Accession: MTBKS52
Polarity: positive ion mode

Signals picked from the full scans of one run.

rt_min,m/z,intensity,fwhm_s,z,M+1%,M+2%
17.66,682.608,2.8e1,7,-,-,-
17.66,1331.724,2.1e1,5,-,-,-
17.66,1008.755,1.8e1,7,-,-,-
17.66,357.257,1.3e1,4,-,-,-
17.67,581.560,5.5e1,8,-,-,-
17.67,692.686,5.1e1,8,-,-,-
17.67,809.825,4.6e1,7,-,-,-
17.67,601.533,4.5e1,2,-,-,-
17.67,732.705,4.1e1,2,-,-,-
17.67,508.486,4.0e1,5,-,-,-
17.67,605.892,3.8e1,8,-,-,-
17.67,496.477,3.6e1,6,-,-,-
17.67,922.795,2.0e1,3,-,-,-
17.67,854.794,1.9e1,4,-,-,-
17.67,1586.660,1.9e1,6,-,-,-
17.67,1263.737,1.8e1,5,-,-,-
17.67,401.936,3.0e1,8,-,-,-
17.67,527.523,3.0e1,7,-,-,-
17.67,708.694,2.9e1,3,-,-,-
17.67,635.860,2.8e1,5,-,-,-
17.67,107.965,2.0e1,5,-,-,-
17.67,543.559,1.7e1,3,-,-,-
17.68,630.575,6.7e1,6,-,-,-
17.68,1178.771,5.0e1,6,-,-,-
17.68,560.504,4.9e1,7,-,-,-
17.68,563.517,4.8e1,10,-,-,-
17.68,572.503,4.6e1,10,-,-,-
17.68,541.536,4.2e1,10,-,-,-
17.68,702.669,4.2e1,11,-,-,-
17.68,1074.723,3.5e1,7,-,-,-
17.68,635.851,1.8e1,5,-,-,-
17.69,548.501,6.6e1,3,-,-,-
17.69,631.579,5.3e1,10,-,-,-
17.69,558.498,3.8e1,6,-,-,-
17.69,675.645,3.7e1,4,-,-,-
17.69,611.623,3.1e1,3,-,-,-
17.69,681.664,3.0e1,4,-,-,-
17.69,129.987,3.0e1,13,-,-,-
17.69,907.800,2.6e1,6,-,-,-
17.69,742.716,2.5e1,5,-,-,-
17.69,514.527,2.4e1,4,-,-,-
17.69,595.462,2.2e1,3,-,-,-
17.70,406.327,3.6e1,3,-,-,-
17.70,523.488,3.0e1,5,-,-,-
17.70,519.446,1.8e1,5,-,-,-
17.71,510.493,5.4e1,14,-,-,-
17.71,581.574,5.3e1,5,-,-,-
17.71,802.761,4.0e1,4,-,-,-
17.71,1013.807,2.6e1,9,-,-,-
17.71,399.302,2.5e1,4,-,-,-
17.72,690.673,5.0e1,4,-,-,-
17.72,521.473,3.0e1,6,-,-,-
17.72,500.504,2.0e1,4,-,-,-
17.72,464.412,1.8e1,7,-,-,-
17.72,672.632,6.3e1,4,-,-,-
17.72,623.612,6.1e1,10,-,-,-
17.72,600.535,5.6e1,10,-,-,-
17.72,651.645,5.0e1,10,-,-,-
17.72,614.552,5.0e1,5,-,-,-
17.72,584.599,4.1e1,7,-,-,-
17.72,506.463,3.8e1,6,-,-,-
17.72,718.704,3.7e1,6,-,-,-
17.72,421.332,2.4e1,6,-,-,-
17.72,341.260,1.5e1,5,-,-,-
17.73,522.493,6.6e1,9,-,-,-
17.73,548.508,6.5e1,4,-,-,-
17.73,702.673,5.1e1,6,-,-,-
17.73,656.596,5.1e1,12,-,-,-
17.73,601.535,3.9e1,3,-,-,-
17.73,518.455,3.2e1,10,-,-,-
17.73,679.667,3.2e1,3,-,-,-
17.73,687.645,3.0e1,6,-,-,-
17.73,507.460,2.4e1,11,-,-,-
17.74,591.551,6.2e1,31,-,-,-
17.74,534.482,6.1e1,10,-,-,-
17.74,688.658,5.6e1,6,-,-,-
17.74,617.563,5.2e1,7,-,-,-
17.74,675.623,4.1e1,3,-,-,-
17.74,498.484,3.8e1,5,-,-,-
17.74,787.807,2.6e1,4,-,-,-
17.74,763.507,2.5e1,6,-,-,-
17.74,991.800,2.0e1,3,-,-,-
17.74,743.688,1.6e1,3,-,-,-
17.75,652.653,6.6e1,5,-,-,-
17.75,560.498,6.5e1,5,-,-,-
17.75,649.625,5.0e1,8,-,-,-
17.75,586.512,5.0e1,7,-,-,-
17.75,532.468,4.4e1,12,-,-,-
17.75,685.638,2.9e1,6,-,-,-
17.75,511.492,2.9e1,4,-,-,-
17.75,482.454,2.8e1,9,-,-,-
17.75,530.835,2.4e1,7,-,-,-
17.75,143.067,1.6e1,6,-,-,-
17.75,499.509,1.3e1,3,-,-,-
17.76,635.618,5.8e1,5,-,-,-
17.76,603.550,5.3e1,7,-,-,-
17.76,561.498,5.1e1,5,-,-,-
17.76,670.608,4.6e1,10,-,-,-
17.76,572.510,4.5e1,4,-,-,-
17.76,706.702,4.4e1,4,-,-,-
